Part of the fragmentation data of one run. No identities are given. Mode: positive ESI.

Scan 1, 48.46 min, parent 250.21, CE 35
101.03		4
115.01		35
117.05		15
172.99		100
173.96		10
174.95		8
230.96		4

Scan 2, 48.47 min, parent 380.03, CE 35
309.94		18
310.95		45
311.93		100
313.04		13

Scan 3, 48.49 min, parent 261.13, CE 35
98.15		100
98.97		6
122.06		11
126.15		14
140.11		6
144.11		7
162.17		6
215.05		6
219.18		7
225.15		6
226.05		6
239.34		5
240.55		5
242.04		28
243.16		9
244.13		14
252.99		28
261.22		64

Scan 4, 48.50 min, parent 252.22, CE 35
117.26		3
173.04		4
174.03		3
175.14		7
195.20		2
207.07		100
208.07		11
211.06		3
233.03		3
235.21		2

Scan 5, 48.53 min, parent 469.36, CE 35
235.17		100
374.15		29
379.48		43
381.36		14
422.27		10
423.03		22
424.92		16
426.36		11
427.17		12
428.03		14
429.19		13
435.24		12
449.65		12
450.39		12
451.08		31
451.75		13
453.24		19
458.80		12

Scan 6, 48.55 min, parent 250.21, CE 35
100.99		6
115.00		29
116.10		2
117.05		10
173.03		100
174.01		11
175.00		7
230.92		4

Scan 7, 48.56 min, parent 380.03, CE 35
309.95		20
310.94		41
311.92		100
312.92		12

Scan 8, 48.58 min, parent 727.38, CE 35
424.56		32
441.30		35
442.12		37
469.26		42
493.28		28
501.25		41
514.28		42
517.43		38
530.99		44
533.08		36
636.93		29
683.35		36
684.68		25
707.29		51
708.34		81
709.29		100
710.27		42
711.36		66

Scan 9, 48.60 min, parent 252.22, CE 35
117.08		3
173.05		4
174.17		4
175.09		6
195.08		3
207.04		100
208.07		6
211.02		3
235.10		2

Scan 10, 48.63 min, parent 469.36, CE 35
215.26		15
235.26		100
297.24		19
374.17		81
379.42		12
383.07		28
412.89		13
415.36		12
422.30		14
424.71		14
427.11		13
435.14		51
450.11		17
451.16		37
452.30		32
453.12		60
458.87		15
460.26		16

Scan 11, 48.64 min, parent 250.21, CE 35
100.95		5
114.97		34
116.99		12
173.06		100
174.12		10
175.02		8
230.98		6

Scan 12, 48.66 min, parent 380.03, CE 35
309.96		27
310.95		42
311.97		100
313.09		11

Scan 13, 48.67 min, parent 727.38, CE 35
371.24		35
475.30		38
501.23		28
533.25		34
550.07		28
551.05		100
553.39		29
564.14		45
605.98		43
629.80		32
646.05		45
679.52		40
681.19		38
683.52		28
708.34		90
709.30		95
710.54		41
711.33		58

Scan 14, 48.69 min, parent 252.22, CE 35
173.09		3
174.14		5
175.11		4
195.19		5
207.07		100
208.13		10
233.29		2
235.14		3

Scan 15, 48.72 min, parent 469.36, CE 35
235.29		89
379.96		39
388.36		19
412.73		19
422.90		28
423.96		18
425.18		24
426.45		19
427.26		21
433.07		26
435.19		57
449.18		25
450.13		22
451.10		62
451.94		18
453.04		100
459.24		24
460.38		18

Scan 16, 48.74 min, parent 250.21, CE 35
101.05		5
115.02		30
117.01		11
172.97		100
174.00		11
174.96		8
231.12		6

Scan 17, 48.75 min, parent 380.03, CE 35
309.95		17
310.93		44
311.92		100
312.87		13

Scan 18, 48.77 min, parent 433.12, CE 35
287.11		100
288.11		17
415.21		2

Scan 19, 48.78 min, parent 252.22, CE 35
114.92		2
173.04		6
173.96		4
175.10		8
195.17		4
207.07		100
208.11		11
210.24		2
211.10		2

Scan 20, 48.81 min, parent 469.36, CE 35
235.28		100
296.98		29
299.22		19
366.34		18
379.24		17
413.07		18
423.35		27
425.26		28
432.33		20
433.10		24
435.23		19
442.83		18
449.91		22
451.05		43
452.04		20
453.05		64
458.53		29
459.24		38

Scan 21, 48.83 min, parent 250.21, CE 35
101.01		6
114.97		34
115.95		2
117.00		14
133.06		2
172.98		100
174.00		12
175.11		9
230.89		6

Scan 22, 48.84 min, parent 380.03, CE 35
309.90		25
310.92		43
311.89		100
312.93		12

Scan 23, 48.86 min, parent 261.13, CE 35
97.12		4
98.01		100
99.06		7
100.08		4
122.14		4
126.05		10
140.07		9
144.07		6
145.03		5
203.85		6
218.96		9
220.95		6
224.15		4
240.76		6
242.09		26
243.07		10
244.17		13
261.21		45

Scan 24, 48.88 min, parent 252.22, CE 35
173.09		3
175.13		7
195.19		4
207.14		100
208.23		9
231.01		2
235.06		3

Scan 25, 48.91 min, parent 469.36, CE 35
235.28		100
365.27		15
366.32		14
380.27		65
381.19		19
387.83		19
425.24		25
427.03		19
427.93		19
429.05		20
432.92		18
440.46		15
450.04		44
451.23		38
452.26		49
453.14		22
458.88		42
460.47		16

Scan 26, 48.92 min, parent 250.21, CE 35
100.98		8
115.00		31
117.10		12
172.97		100
173.95		11
174.98		7
230.99		5

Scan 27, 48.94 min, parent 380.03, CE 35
310.01		20
310.99		46
311.98		100
312.99		13

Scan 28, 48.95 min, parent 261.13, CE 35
96.98		5
97.99		100
99.06		8
118.10		5
126.07		7
127.08		5
139.92		9
144.05		7
162.15		7
186.22		6
204.27		12
215.08		8
219.01		5
220.95		5
242.14		40
243.12		10
244.20		19
261.20		66

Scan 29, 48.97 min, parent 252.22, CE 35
173.08		3
174.06		3
174.97		9
195.13		3
207.08		100
208.03		6
233.20		2
235.18		2

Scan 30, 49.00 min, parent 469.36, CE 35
235.26		76
364.05		25
381.04		21
382.16		16
386.89		34
421.35		23
423.33		17
424.50		19
425.15		20
427.13		34
433.23		40
440.23		22
450.27		26
451.21		100
452.01		23
453.15		36
459.12		68
460.91		17

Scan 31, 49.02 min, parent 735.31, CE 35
293.15		13
311.08		89
468.92		13
505.20		23
523.03		26
540.95		100
558.99		84
573.35		98
574.36		25
666.39		15
680.15		94
690.48		13
691.28		17
698.92		25
715.39		31
716.33		35
717.26		34
723.00		24

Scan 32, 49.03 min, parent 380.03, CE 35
309.97		17
310.96		42
311.94		100
312.90		12

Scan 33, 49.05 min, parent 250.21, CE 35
101.00		8
115.00		32
116.14		3
117.10		15
172.97		100
174.00		12
175.02		8
230.94		5

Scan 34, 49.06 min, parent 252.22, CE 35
116.99		2
173.12		4
174.23		4
175.04		8
195.07		5
207.06		100
208.07		8
235.12		3

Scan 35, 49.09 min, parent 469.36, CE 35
235.15		61
364.08		24
365.20		19
380.33		28
387.21		17
389.24		20
413.18		20
414.50		19
422.94		18
424.16		28
425.07		23
426.94		32
444.97		20
450.18		24
451.05		100
452.11		48
453.03		29
459.50		50

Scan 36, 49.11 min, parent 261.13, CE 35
98.04		100
99.08		9
122.07		6
124.17		5
126.13		8
140.16		8
145.19		5
162.20		6
204.24		7
215.16		5
219.07		5
220.17		5
226.18		6
240.68		6
242.05		24
242.92		11
244.18		17
261.10		59

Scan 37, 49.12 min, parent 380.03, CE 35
310.00		23
311.00		41
311.97		100
313.09		12

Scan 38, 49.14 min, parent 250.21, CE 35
101.05		5
114.96		29
116.12		3
117.13		10
173.00		100
173.97		10
174.99		7
231.07		4

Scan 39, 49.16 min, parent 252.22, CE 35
115.08		2
172.97		4
173.97		3
175.09		7
195.15		3
207.06		100
208.09		6
233.12		3
235.08		3

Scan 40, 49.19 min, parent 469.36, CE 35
235.11		92
297.14		18
364.17		14
370.22		16
386.88		23
387.88		14
412.91		18
422.96		21
425.36		19
426.78		52
428.07		25
433.16		18
444.47		24
450.42		57
451.17		91
452.09		100
453.00		42
459.43		41

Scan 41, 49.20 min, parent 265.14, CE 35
166.00		11
166.93		8
202.10		41
205.23		9
209.06		9
221.03		10
222.93		42
223.92		11
225.05		15
229.07		10
233.11		9
237.94		76
240.94		12
246.52		30
247.15		100
248.26		18
249.11		42
250.21		8

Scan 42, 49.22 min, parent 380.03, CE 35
309.98		18
311.03		44
311.99		100
312.97		11

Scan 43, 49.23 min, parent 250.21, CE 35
101.04		5
115.00		29
116.28		4
117.14		9
133.05		3
172.99		100
174.05		9
175.03		6
231.11		6

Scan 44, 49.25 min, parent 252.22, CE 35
116.97		2
172.97		4
173.95		4
175.05		9
195.17		3
207.11		100
208.06		6
233.00		4

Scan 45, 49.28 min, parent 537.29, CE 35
217.23		3
235.19		3
253.23		6
270.58		3
271.24		27
273.21		3
288.44		11
289.07		52
439.12		4
465.20		12
483.02		29
485.08		7
500.11		6
500.97		71
518.34		17
518.94		100
520.26		5
521.06		3

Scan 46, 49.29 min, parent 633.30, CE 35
287.08		2
460.21		10
461.26		4
478.14		4
479.15		2
510.14		78
511.21		26
589.30		3
599.07		3
601.16		100
602.27		36

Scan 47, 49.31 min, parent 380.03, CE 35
309.99		13
310.95		42
311.93		100
312.89		13

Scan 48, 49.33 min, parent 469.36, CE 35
220.90		14
235.25		55
336.04		12
366.00		12
386.93		10
420.38		12
423.08		12
425.22		13
427.01		11
428.06		13
430.44		20
433.06		24
450.43		27
451.19		83
452.06		100
452.85		49
458.89		14
459.82		12

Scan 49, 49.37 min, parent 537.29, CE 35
235.28		2
253.16		7
271.15		26
288.44		5
289.11		49
464.99		8
483.05		26
500.38		12
501.03		54
518.88		100

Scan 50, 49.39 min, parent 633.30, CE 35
287.07		2
460.25		7
461.25		4
478.12		4
510.11		67
511.20		20
601.16		100
602.21		36

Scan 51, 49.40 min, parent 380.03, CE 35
309.96		16
310.96		41
311.94		100
312.97		13

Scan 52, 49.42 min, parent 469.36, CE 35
203.28		22
221.12		34
235.19		100
296.94		16
303.11		19
366.64		16
379.51		14
421.75		23
423.86		21
424.89		22
430.31		18
432.98		41
450.38		72
451.25		75
452.08		49
453.00		44
454.07		18
460.26		15

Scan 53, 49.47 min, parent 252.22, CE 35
117.15		2
173.05		2
174.18		3
175.07		10
195.17		3
207.11		100
208.06		8
209.83		2
235.28		2

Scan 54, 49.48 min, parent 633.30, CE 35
460.24		8
461.21		3
478.16		3
510.17		43
511.20		10
601.14		100
602.18		29

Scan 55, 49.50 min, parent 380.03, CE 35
309.96		16
311.01		42
312.00		100
312.93		15

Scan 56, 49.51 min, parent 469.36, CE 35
235.14		100
363.89		14
366.77		12
368.33		15
380.18		16
386.82		14
406.61		14
413.34		12
422.19		21
423.14		13
425.17		15
446.58		18
449.37		15
450.33		23
451.21		37
452.19		21
453.25		13
459.07		14

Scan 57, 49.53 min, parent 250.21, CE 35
101.08		5
114.97		31
116.11		3
117.11		10
173.00		100
174.05		9
174.95		7
231.01		4

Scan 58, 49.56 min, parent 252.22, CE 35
115.05		3
173.08		5
174.12		3
175.09		8
195.00		3
207.09		100
208.13		7
233.08		4
235.10		3

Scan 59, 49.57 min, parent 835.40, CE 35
586.09		9
607.17		9
642.26		9
687.25		51
688.41		15
747.10		9
749.21		9
788.56		20
789.36		9
790.02		9
792.26		12
793.92		11
798.26		14
799.27		9
802.63		12
815.43		38
816.32		100
817.21		43

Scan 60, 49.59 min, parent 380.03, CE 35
309.96		20
310.96		40
311.95		100
312.92		13

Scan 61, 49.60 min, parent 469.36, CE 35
235.21		100
306.30		14
366.35		18
379.31		15
380.25		18
388.35		16
415.22		17
421.86		18
422.99		19
424.02		31
425.18		22
426.54		27
430.01		15
444.79		16
450.08		41
451.33		54
452.42		43
459.03		24

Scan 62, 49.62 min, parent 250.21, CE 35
100.99		5
115.02		28
117.13		11
172.99		100
174.01		10
174.95		8
230.97		6

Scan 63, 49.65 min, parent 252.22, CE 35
116.98		2
173.11		3
173.98		4
175.09		10
195.21		3
207.09		100
208.20		10
232.79		4
235.04		3

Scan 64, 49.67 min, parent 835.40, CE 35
371.20		14
501.20		15
657.07		14
687.22		70
723.47		14
747.22		32
753.55		15
789.21		17
790.52		17
791.27		32
792.46		15
798.51		20
803.04		18
803.84		19
804.47		13
815.26		32
816.26		100
817.32		45

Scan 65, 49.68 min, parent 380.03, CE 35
309.93		22
311.02		45
311.96		100
313.00		12

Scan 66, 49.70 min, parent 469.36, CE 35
235.13		100
297.07		35
369.25		23
380.26		46
388.91		56
419.48		26
423.13		49
424.47		22
426.94		72
428.02		31
433.17		29
444.93		23
450.30		38
451.23		56
452.18		34
452.94		35
459.04		30
460.17		42

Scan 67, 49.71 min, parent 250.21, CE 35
101.07		5
114.98		29
117.06		12
172.96		100
174.03		9
174.95		9
230.98		4

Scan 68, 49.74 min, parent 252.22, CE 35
116.15		2
173.06		3
174.05		3
175.19		8
194.99		4
207.12		100
208.19		7

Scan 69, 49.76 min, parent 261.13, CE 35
97.45		6
98.07		100
99.05		6
124.09		4
140.02		8
144.04		6
161.47		4
162.13		8
186.14		4
204.27		7
214.10		5
215.88		4
218.86		4
236.74		5
242.20		36
243.06		4
244.18		9
261.24		56

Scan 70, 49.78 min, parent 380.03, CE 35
310.02		23
311.01		43
311.97		100
312.99		11

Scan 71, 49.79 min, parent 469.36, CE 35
235.26		100
296.96		14
368.87		22
370.89		14
379.82		17
423.08		16
424.30		16
425.26		17
426.41		22
427.06		47
428.27		15
429.20		31
439.21		15
445.67		20
450.07		16
451.03		52
452.16		38
453.30		16

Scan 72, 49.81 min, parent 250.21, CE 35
101.07		5
114.99		35
115.99		2
116.96		12
173.04		100
174.08		11
174.97		8
230.95		4

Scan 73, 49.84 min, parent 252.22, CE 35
115.05		2
116.07		2
117.07		3
173.07		3
174.15		4
175.04		8
195.15		4
207.08		100
208.09		8
235.09		3

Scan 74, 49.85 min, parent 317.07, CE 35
166.95		5
168.02		19
169.06		13
229.10		3
257.10		15
260.98		4
271.12		9
284.31		5
285.07		74
286.08		10
289.12		4
299.00		6
302.01		100
303.03		17
317.13		4

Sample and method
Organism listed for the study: Lotus japonicus
Mass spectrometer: LTQ-FT (Thermo Fisher Scientific)
Sample: ecotype: MG-20; organism: Lotus japonicus; tissue: flower
Study: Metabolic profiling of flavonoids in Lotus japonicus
